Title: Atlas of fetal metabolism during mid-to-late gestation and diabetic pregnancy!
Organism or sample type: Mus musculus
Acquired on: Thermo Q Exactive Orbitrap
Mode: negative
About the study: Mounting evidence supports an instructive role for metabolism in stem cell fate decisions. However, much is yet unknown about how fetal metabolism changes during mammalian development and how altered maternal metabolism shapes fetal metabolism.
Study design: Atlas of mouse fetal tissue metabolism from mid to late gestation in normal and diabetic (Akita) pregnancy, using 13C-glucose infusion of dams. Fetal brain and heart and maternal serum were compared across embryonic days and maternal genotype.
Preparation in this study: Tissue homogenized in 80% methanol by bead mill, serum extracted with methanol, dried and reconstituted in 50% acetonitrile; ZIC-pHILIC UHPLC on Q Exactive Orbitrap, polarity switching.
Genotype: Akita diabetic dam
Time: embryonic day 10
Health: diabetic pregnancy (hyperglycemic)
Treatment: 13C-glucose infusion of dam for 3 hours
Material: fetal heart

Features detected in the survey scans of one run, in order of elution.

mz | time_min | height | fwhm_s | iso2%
204.0507 | 6.42 | 1.9e4 | 16 | -
100.0212 | 6.42 | 1.6e4 | 23 | -
304.1010 | 6.42 | 1.5e4 | 13 | -
275.9347 | 6.42 | 1.2e4 | 19 | -
190.0135 | 6.48 | 2.6e5 | 26 | -
315.0925 | 6.48 | 1.9e5 | 19 | -
372.1140 | 6.48 | 1.7e5 | 19 | -
76.9687 | 6.48 | 1.3e5 | 572 | -
306.9789 | 6.48 | 6.2e4 | 19 | -
313.0773 | 6.48 | 5.3e4 | 16 | -
343.0629 | 6.48 | 5.0e4 | 38 | -
358.1263 | 6.48 | 3.7e4 | 13 | -
207.0501 | 6.48 | 2.9e4 | 41 | -
182.9308 | 6.48 | 2.9e4 | 29 | -
153.0156 | 6.48 | 2.3e4 | 13 | -
328.9245 | 6.48 | 1.9e4 | 23 | -
74.9924 | 6.48 | 1.8e4 | 48 | -
308.9946 | 6.53 | 3.1e5 | 19 | -
334.9908 | 6.53 | 1.8e5 | 35 | 16
323.0783 | 6.53 | 1.4e5 | 19 | -
135.0458 | 6.53 | 1.3e5 | 29 | -
135.0339 | 6.53 | 1.1e5 | 38 | -
184.9669 | 6.53 | 7.2e4 | 26 | -
191.0552 | 6.53 | 5.4e4 | 22 | -
219.0032 | 6.53 | 5.2e4 | 13 | -
171.0272 | 6.53 | 4.9e4 | 19 | -
238.0066 | 6.53 | 4.5e4 | 38 | -
322.0818 | 6.53 | 4.3e4 | 13 | -
197.0034 | 6.53 | 3.8e4 | 13 | -
333.9944 | 6.53 | 3.7e4 | 32 | -
386.9718 | 6.53 | 3.7e4 | 16 | -
296.1345 | 6.53 | 3.3e4 | 13 | -
315.9838 | 6.53 | 3.1e4 | 23 | -
86.0359 | 6.53 | 3.0e4 | 16 | -
188.9384 | 6.53 | 2.8e4 | 48 | -
135.0373 | 6.53 | 2.7e4 | 29 | -
194.0311 | 6.53 | 2.0e4 | 19 | -
290.0288 | 6.53 | 1.9e4 | 42 | -
94.9824 | 6.53 | 1.8e4 | 23 | -
239.0030 | 6.58 | 1.9e5 | 35 | -
316.9802 | 6.58 | 1.4e5 | 25 | -
211.0004 | 6.58 | 1.2e5 | 22 | -
271.0667 | 6.58 | 1.2e5 | 19 | -
293.0485 | 6.58 | 9.8e4 | 13 | -
157.0105 | 6.58 | 9.3e4 | 16 | -
303.0576 | 6.58 | 7.3e4 | 13 | -
346.1170 | 6.58 | 6.9e4 | 22 | -
207.0288 | 6.58 | 5.8e4 | 38 | -
267.0248 | 6.58 | 5.5e4 | 13 | -
408.1093 | 6.58 | 4.0e4 | 22 | -
156.9420 | 6.58 | 3.5e4 | 45 | -
394.9571 | 6.58 | 2.6e4 | 16 | -
191.0337 | 6.58 | 2.4e4 | 19 | -
196.0603 | 6.58 | 1.8e4 | 22 | -
140.9642 | 6.58 | 1.6e4 | 16 | -
167.0198 | 6.63 | 2.9e5 | 29 | -
325.0940 | 6.63 | 2.4e5 | 22 | -
316.0030 | 6.63 | 2.0e5 | 22 | -
318.0009 | 6.63 | 1.9e5 | 22 | -
135.0114 | 6.63 | 1.4e5 | 28 | -
135.0232 | 6.63 | 1.2e5 | 29 | -
317.1082 | 6.63 | 1.0e5 | 28 | -
182.9874 | 6.63 | 9.1e4 | 13 | -
278.0560 | 6.63 | 7.9e4 | 16 | -
135.0700 | 6.63 | 7.6e4 | 29 | -
210.0035 | 6.63 | 6.4e4 | 25 | -
125.8986 | 6.63 | 6.3e4 | 77 | -
236.9373 | 6.63 | 5.8e4 | 16 | -
263.0629 | 6.63 | 5.6e4 | 16 | -
188.0458 | 6.63 | 4.2e4 | 19 | -
456.1300 | 6.63 | 2.7e4 | 13 | -
94.9693 | 6.63 | 2.5e4 | 95 | -
330.8608 | 6.69 | 1.6e5 | 29 | 103
178.8142 | 6.69 | 1.5e5 | 35 | -
406.1281 | 6.69 | 1.0e5 | 28 | -
166.0606 | 6.69 | 7.0e4 | 19 | -
222.7639 | 6.69 | 6.4e4 | 16 | -
246.9467 | 6.69 | 6.2e4 | 16 | -
238.9353 | 6.69 | 6.1e4 | 13 | -
134.9863 | 6.69 | 6.1e4 | 29 | -
122.0710 | 6.69 | 6.0e4 | 19 | -
260.7301 | 6.69 | 5.9e4 | 13 | -
135.0329 | 6.69 | 5.9e4 | 38 | -
248.9447 | 6.69 | 5.6e4 | 16 | -
324.0977 | 6.69 | 5.3e4 | 22 | -
187.0908 | 6.69 | 5.1e4 | 28 | -
196.0734 | 6.69 | 4.8e4 | 13 | -
224.7620 | 6.69 | 4.6e4 | 19 | -
178.0710 | 6.69 | 4.5e4 | 25 | -
232.0356 | 6.69 | 4.1e4 | 22 | -
194.9844 | 6.69 | 3.5e4 | 13 | -
94.9916 | 6.69 | 3.3e4 | 137 | -
212.7850 | 6.69 | 2.5e4 | 25 | -
205.0368 | 6.74 | 2.0e5 | 22 | -
208.9492 | 6.74 | 1.4e5 | 19 | -
206.9514 | 6.74 | 1.4e5 | 19 | -
192.9874 | 6.74 | 1.2e5 | 19 | -
176.8163 | 6.74 | 8.2e4 | 35 | -
272.0539 | 6.74 | 7.7e4 | 25 | -
256.8784 | 6.74 | 7.2e4 | 29 | -
364.0256 | 6.74 | 5.9e4 | 22 | -
180.8121 | 6.74 | 5.7e4 | 32 | -
366.0233 | 6.74 | 5.3e4 | 22 | -
96.9643 | 6.74 | 4.9e4 | 16 | -
270.9456 | 6.74 | 4.4e4 | 19 | -
254.9801 | 6.74 | 4.4e4 | 16 | -
272.9436 | 6.74 | 3.9e4 | 16 | -
110.9744 | 6.74 | 3.5e4 | 25 | -
274.0511 | 6.74 | 3.2e4 | 16 | -
74.9605 | 6.74 | 3.1e4 | 25 | -
271.1185 | 6.74 | 2.7e4 | 29 | -
250.9469 | 6.74 | 2.7e4 | 22 | -
433.0632 | 6.74 | 2.3e4 | 16 | -
218.7775 | 6.74 | 2.0e4 | 19 | -
197.8070 | 6.80 | 3.2e5 | 32 | -
127.0248 | 6.80 | 2.8e5 | 25 | -
411.0818 | 6.80 | 2.0e5 | 22 | -
182.8240 | 6.80 | 1.9e5 | 19 | -
199.8041 | 6.80 | 1.7e5 | 32 | -
292.0040 | 6.80 | 1.5e5 | 25 | -
134.8933 | 6.80 | 1.5e5 | 13 | -
290.0062 | 6.80 | 1.4e5 | 25 | -
180.8260 | 6.80 | 1.0e5 | 19 | -
184.8219 | 6.80 | 9.8e4 | 19 | -
253.8831 | 6.80 | 9.1e4 | 32 | -
269.0155 | 6.80 | 8.9e4 | 22 | -
169.8328 | 6.80 | 8.5e4 | 25 | -
267.0176 | 6.80 | 8.5e4 | 22 | -
160.8408 | 6.80 | 8.1e4 | 25 | -
282.1189 | 6.80 | 7.8e4 | 29 | -
376.8654 | 6.80 | 6.7e4 | 19 | -
167.8355 | 6.80 | 6.2e4 | 25 | -
136.8903 | 6.80 | 4.9e4 | 41 | -
349.9622 | 6.80 | 4.5e4 | 19 | -
196.8327 | 6.80 | 4.3e4 | 19 | -
364.9709 | 6.80 | 4.2e4 | 13 | -
201.8010 | 6.80 | 4.2e4 | 25 | -
195.0290 | 6.80 | 4.2e4 | 25 | -
195.0147 | 6.80 | 4.0e4 | 19 | -
220.0572 | 6.80 | 4.0e4 | 16 | -
358.8550 | 6.80 | 3.8e4 | 16 | -
330.0602 | 6.80 | 3.8e4 | 22 | -
303.0010 | 6.80 | 3.7e4 | 22 | -
347.9648 | 6.80 | 3.7e4 | 16 | -
229.0710 | 6.80 | 3.6e4 | 35 | -
356.8574 | 6.80 | 3.6e4 | 16 | -
194.8351 | 6.80 | 3.5e4 | 13 | -
135.0067 | 6.80 | 3.1e4 | 42 | -
266.0054 | 6.80 | 3.0e4 | 16 | -
406.9014 | 6.80 | 2.7e4 | 55 | -
264.0072 | 6.80 | 2.5e4 | 13 | -
223.0603 | 6.80 | 2.2e4 | 32 | -
108.9362 | 6.80 | 1.9e4 | 22 | -
138.8741 | 6.85 | 3.0e5 | 19 | -
132.8666 | 6.85 | 2.8e5 | 32 | -
330.9182 | 6.85 | 2.8e5 | 19 | 49
136.8762 | 6.85 | 2.6e5 | 19 | -
94.9237 | 6.85 | 2.5e5 | 28 | -
285.0450 | 6.85 | 2.1e5 | 19 | -
312.9078 | 6.85 | 2.1e5 | 22 | 39
223.0677 | 6.85 | 1.5e5 | 19 | -
130.9560 | 6.85 | 1.1e5 | 16 | -
572.0787 | 6.85 | 9.6e4 | 25 | -
255.8811 | 6.85 | 9.3e4 | 29 | -
152.8824 | 6.85 | 9.0e4 | 22 | -
140.8711 | 6.85 | 9.0e4 | 19 | -
139.0136 | 6.85 | 8.9e4 | 42 | -
218.9400 | 6.85 | 8.4e4 | 22 | -
329.9219 | 6.85 | 8.2e4 | 19 | -
170.8322 | 6.85 | 8.0e4 | 35 | -
150.8853 | 6.85 | 7.4e4 | 25 | -
162.8378 | 6.85 | 7.0e4 | 22 | -
374.8678 | 6.85 | 6.6e4 | 19 | -
362.0449 | 6.85 | 6.3e4 | 22 | -
174.9055 | 6.85 | 6.3e4 | 19 | -
284.0487 | 6.85 | 5.7e4 | 19 | -
225.0648 | 6.85 | 5.7e4 | 22 | -
176.9036 | 6.85 | 5.7e4 | 22 | -
364.0427 | 6.85 | 5.5e4 | 25 | -
362.0269 | 6.85 | 5.3e4 | 22 | -
311.9113 | 6.85 | 5.0e4 | 16 | -
220.9369 | 6.85 | 5.0e4 | 22 | -
363.0217 | 6.85 | 4.7e4 | 29 | -
361.9739 | 6.85 | 4.6e4 | 19 | -
366.9687 | 6.85 | 4.4e4 | 16 | -
320.0762 | 6.85 | 4.2e4 | 22 | -
98.9539 | 6.85 | 3.5e4 | 19 | -
294.0005 | 6.85 | 3.4e4 | 19 | -
233.1023 | 6.85 | 3.4e4 | 32 | -
231.0866 | 6.85 | 3.1e4 | 133 | -
112.0139 | 6.85 | 2.9e4 | 19 | -
212.9275 | 6.85 | 2.7e4 | 26 | -
210.8413 | 6.85 | 2.6e4 | 16 | -
126.9022 | 6.85 | 2.6e4 | 13 | -
344.0395 | 6.85 | 2.5e4 | 13 | -
443.0265 | 6.85 | 2.3e4 | 19 | -
305.0443 | 6.85 | 2.3e4 | 25 | -
100.9697 | 6.85 | 2.1e4 | 13 | -
371.1357 | 6.85 | 2.1e4 | 13 | -
157.0355 | 6.90 | 3.2e5 | 22 | -
288.9924 | 6.90 | 2.9e5 | 22 | 100
280.1033 | 6.90 | 2.2e5 | 22 | -
134.8638 | 6.90 | 1.7e5 | 28 | -
247.0399 | 6.90 | 1.6e5 | 29 | -
286.9115 | 6.90 | 1.5e5 | 25 | -
304.0153 | 6.90 | 1.4e5 | 25 | -
209.9332 | 6.90 | 1.1e5 | 29 | -
196.0641 | 6.90 | 1.1e5 | 32 | -
306.0123 | 6.90 | 1.0e5 | 28 | -
96.9588 | 6.90 | 9.7e4 | 22 | -
288.9086 | 6.90 | 8.2e4 | 25 | -
236.9623 | 6.90 | 7.8e4 | 19 | -
136.8618 | 6.90 | 7.3e4 | 35 | -
238.9602 | 6.90 | 7.1e4 | 19 | -
96.9653 | 6.90 | 6.2e4 | 16 | -
320.0920 | 6.90 | 5.5e4 | 22 | -
96.9431 | 6.90 | 5.1e4 | 25 | -
168.8351 | 6.90 | 4.7e4 | 35 | -
370.0135 | 6.90 | 4.4e4 | 13 | -
363.9706 | 6.90 | 4.3e4 | 22 | -
132.9530 | 6.90 | 4.3e4 | 16 | -
96.9712 | 6.90 | 4.1e4 | 25 | -
172.8289 | 6.90 | 4.0e4 | 32 | -
360.0294 | 6.90 | 3.8e4 | 13 | -
110.8975 | 6.90 | 3.8e4 | 22 | -
378.0812 | 6.90 | 3.4e4 | 19 | -
108.9006 | 6.90 | 3.4e4 | 28 | -
216.0867 | 6.90 | 3.4e4 | 79 | -
372.0113 | 6.90 | 3.3e4 | 16 | -
154.8795 | 6.90 | 2.9e4 | 16 | -
156.0038 | 6.90 | 2.8e4 | 19 | -
286.1233 | 6.90 | 2.8e4 | 13 | -
226.9956 | 6.90 | 2.7e4 | 29 | -
191.0663 | 6.90 | 2.6e4 | 19 | -
178.0248 | 6.90 | 2.2e4 | 22 | -
216.0296 | 6.95 | 2.0e5 | 26 | -
139.9832 | 6.95 | 1.9e5 | 29 | -
319.0030 | 6.95 | 1.8e5 | 22 | 96
308.0982 | 6.95 | 1.4e5 | 23 | -
184.0603 | 6.95 | 9.6e4 | 48 | -
96.9578 | 6.95 | 9.3e4 | 22 | -
96.9803 | 6.95 | 6.4e4 | 13 | -
321.0485 | 6.95 | 6.1e4 | 23 | -
326.0641 | 6.95 | 5.6e4 | 16 | -
172.0393 | 6.95 | 5.1e4 | 26 | -
96.9937 | 6.95 | 4.7e4 | 19 | -
209.0659 | 6.95 | 3.6e4 | 29 | -
114.9886 | 6.95 | 3.4e4 | 23 | -
189.0871 | 6.95 | 3.4e4 | 19 | -
72.9917 | 6.95 | 2.7e4 | 99 | -
171.0764 | 6.95 | 2.4e4 | 16 | -
457.1442 | 6.95 | 2.4e4 | 19 | -
250.0928 | 6.95 | 2.3e4 | 16 | -
247.0494 | 6.95 | 2.0e4 | 13 | -
176.0084 | 7.01 | 8.2e4 | 23 | -
157.0243 | 7.01 | 7.4e4 | 19 | -
193.0013 | 7.01 | 6.9e4 | 19 | -
290.0877 | 7.01 | 5.6e4 | 22 | -
182.0483 | 7.01 | 4.1e4 | 16 | -
242.0334 | 7.01 | 3.6e4 | 19 | -
250.0497 | 7.01 | 3.2e4 | 19 | -
178.0054 | 7.01 | 2.9e4 | 16 | -
221.0092 | 7.01 | 2.6e4 | 32 | -
207.0037 | 7.01 | 2.4e4 | 38 | -
245.1249 | 7.01 | 2.3e4 | 13 | -
184.9684 | 7.01 | 2.0e4 | 16 | -
267.0000 | 7.06 | 2.6e5 | 19 | -
265.0020 | 7.06 | 2.4e5 | 19 | -
189.0757 | 7.06 | 2.2e5 | 35 | -
288.1197 | 7.06 | 2.1e5 | 22 | -
262.9865 | 7.06 | 1.2e5 | 22 | -
263.9898 | 7.06 | 9.7e4 | 19 | -
261.9917 | 7.06 | 8.2e4 | 22 | -
239.0767 | 7.06 | 4.8e4 | 26 | -
182.9323 | 7.06 | 3.9e4 | 41 | -
211.9305 | 7.06 | 3.9e4 | 26 | -
184.9343 | 7.06 | 3.4e4 | 44 | -
99.0061 | 7.06 | 2.5e4 | 19 | -
228.2042 | 7.06 | 2.0e4 | 22 | -
195.8099 | 7.11 | 2.4e5 | 32 | -
403.0531 | 7.11 | 1.8e5 | 19 | -
294.0687 | 7.11 | 1.3e5 | 16 | -
376.0655 | 7.11 | 9.5e4 | 22 | -
181.0279 | 7.11 | 9.1e4 | 32 | -
184.9669 | 7.11 | 5.4e4 | 16 | -
214.9948 | 7.11 | 4.9e4 | 22 | -
224.0119 | 7.11 | 4.2e4 | 16 | -
176.0554 | 7.11 | 3.5e4 | 51 | -
115.0061 | 7.11 | 2.1e4 | 16 | -
206.0199 | 7.11 | 1.9e4 | 22 | -
72.0077 | 7.11 | 1.8e4 | 16 | -
242.0794 | 7.17 | 1.6e5 | 16 | -
103.9976 | 7.17 | 1.5e5 | 284 | -
215.0664 | 7.17 | 9.6e4 | 22 | -
179.0340 | 7.17 | 9.4e4 | 29 | -
347.0743 | 7.17 | 8.5e4 | 16 | -
331.0711 | 7.17 | 6.8e4 | 26 | -
293.0097 | 7.17 | 6.0e4 | 19 | -
147.0399 | 7.17 | 4.1e4 | 13 | -
369.1205 | 7.17 | 2.9e4 | 22 | -
206.0312 | 7.17 | 2.6e4 | 29 | -
230.1026 | 7.17 | 2.4e4 | 19 | -
219.0360 | 7.22 | 3.2e5 | 22 | -
71.0125 | 7.22 | 2.8e5 | 45 | -
298.1138 | 7.22 | 2.6e5 | 16 | -
181.9649 | 7.22 | 2.4e5 | 13 | -
220.0391 | 7.22 | 2.0e5 | 22 | 25
220.0483 | 7.22 | 1.5e5 | 35 | -
190.5332 | 7.22 | 1.2e5 | 25 | -
256.0950 | 7.22 | 1.1e5 | 19 | -
361.0065 | 7.22 | 1.1e5 | 25 | -
283.0293 | 7.22 | 7.2e4 | 29 | -
233.0297 | 7.22 | 7.0e4 | 25 | -
152.0428 | 7.22 | 5.4e4 | 13 | -
229.0824 | 7.22 | 4.3e4 | 38 | -
154.0251 | 7.22 | 2.7e4 | 22 | -
360.0100 | 7.22 | 2.5e4 | 29 | -
224.0557 | 7.22 | 2.5e4 | 29 | -
211.0824 | 7.22 | 2.4e4 | 29 | -
335.0946 | 7.28 | 2.9e5 | 48 | -
182.0197 | 7.28 | 2.8e5 | 25 | -
381.1095 | 7.28 | 2.8e5 | 13 | -
130.0497 | 7.28 | 2.4e5 | 22 | -
143.0337 | 7.28 | 2.1e5 | 35 | -
138.0295 | 7.28 | 2.1e5 | 25 | -
277.0583 | 7.28 | 1.7e5 | 13 | -
310.1248 | 7.28 | 1.5e5 | 13 | -
220.0024 | 7.28 | 1.0e5 | 26 | -
485.2813 | 7.28 | 9.0e4 | 13 | -
208.0241 | 7.28 | 7.2e4 | 22 | -
359.1189 | 7.28 | 6.5e4 | 19 | -
506.0856 | 7.28 | 5.2e4 | 12 | -
334.1250 | 7.28 | 4.9e4 | 32 | -
194.0447 | 7.28 | 3.6e4 | 51 | -
299.0532 | 7.28 | 3.4e4 | 16 | -
99.0071 | 7.28 | 3.0e4 | 26 | -
169.0494 | 7.28 | 2.8e4 | 19 | -
198.0145 | 7.28 | 2.7e4 | 19 | -
112.0027 | 7.28 | 2.5e4 | 32 | -
227.0556 | 7.28 | 1.9e4 | 22 | -
230.9855 | 7.28 | 1.8e4 | 19 | -
205.0344 | 7.33 | 2.7e5 | 26 | -
187.0601 | 7.33 | 2.7e5 | 26 | -
123.9893 | 7.33 | 2.6e5 | 16 | -
242.0511 | 7.33 | 1.8e5 | 26 | -
123.9861 | 7.33 | 1.4e5 | 12 | -
237.0608 | 7.33 | 1.1e5 | 26 | -
231.0980 | 7.33 | 1.0e5 | 26 | -
185.0752 | 7.33 | 8.3e4 | 29 | -
180.0585 | 7.33 | 7.9e4 | 29 | -
511.1595 | 7.33 | 5.8e4 | 12 | -
206.0087 | 7.33 | 5.8e4 | 64 | -
205.0707 | 7.33 | 5.7e4 | 38 | -
90.0264 | 7.33 | 5.5e4 | 51 | -
382.0474 | 7.33 | 5.3e4 | 19 | -
327.0859 | 7.33 | 5.0e4 | 26 | -
118.0397 | 7.33 | 4.8e4 | 35 | -
181.0620 | 7.33 | 4.7e4 | 26 | -
234.0514 | 7.33 | 4.7e4 | 19 | -
417.1879 | 7.33 | 4.5e4 | 26 | -
232.0245 | 7.33 | 4.1e4 | 42 | -
334.0808 | 7.33 | 4.1e4 | 16 | -
138.9805 | 7.33 | 3.9e4 | 16 | -
88.0482 | 7.33 | 3.5e4 | 12 | -
95.0125 | 7.33 | 3.3e4 | 32 | -
182.0447 | 7.33 | 3.2e4 | 22 | -
91.0298 | 7.33 | 3.0e4 | 25 | -
381.2024 | 7.33 | 2.4e4 | 19 | -
505.1051 | 7.38 | 2.6e5 | 16 | -
123.9934 | 7.38 | 2.6e5 | 12 | -
119.0336 | 7.38 | 2.2e5 | 39 | -
630.1195 | 7.38 | 2.1e5 | 19 | -
307.0803 | 7.38 | 1.9e5 | 22 | -
91.0491 | 7.38 | 1.5e5 | 26 | -
364.0914 | 7.38 | 1.5e5 | 38 | -
366.1081 | 7.38 | 1.4e5 | 22 | -
373.1246 | 7.38 | 1.4e5 | 19 | -
92.0331 | 7.38 | 1.2e5 | 42 | -
182.9550 | 7.38 | 1.1e5 | 77 | -
193.0130 | 7.38 | 1.0e5 | 26 | -
436.1120 | 7.38 | 9.3e4 | 29 | -
408.0435 | 7.38 | 8.9e4 | 29 | -
182.8970 | 7.38 | 8.0e4 | 48 | -
147.0655 | 7.38 | 7.3e4 | 26 | -
95.9747 | 7.38 | 6.5e4 | 22 | -
329.1236 | 7.38 | 5.0e4 | 51 | -
112.0502 | 7.38 | 4.8e4 | 42 | -
222.0262 | 7.38 | 4.2e4 | 32 | -
184.9517 | 7.38 | 4.0e4 | 183 | -
492.1194 | 7.38 | 3.1e4 | 16 | -
197.0447 | 7.38 | 2.9e4 | 35 | -
170.0812 | 7.38 | 2.8e4 | 19 | -
318.0758 | 7.38 | 2.7e4 | 19 | -
184.8934 | 7.38 | 2.5e4 | 32 | -
427.1256 | 7.38 | 2.5e4 | 19 | -
407.0475 | 7.38 | 2.3e4 | 13 | -
101.0231 | 7.43 | 2.9e5 | 39 | -
123.9973 | 7.43 | 2.6e5 | 26 | -
124.0121 | 7.43 | 2.5e5 | 29 | -
755.1342 | 7.43 | 1.5e5 | 16 | -
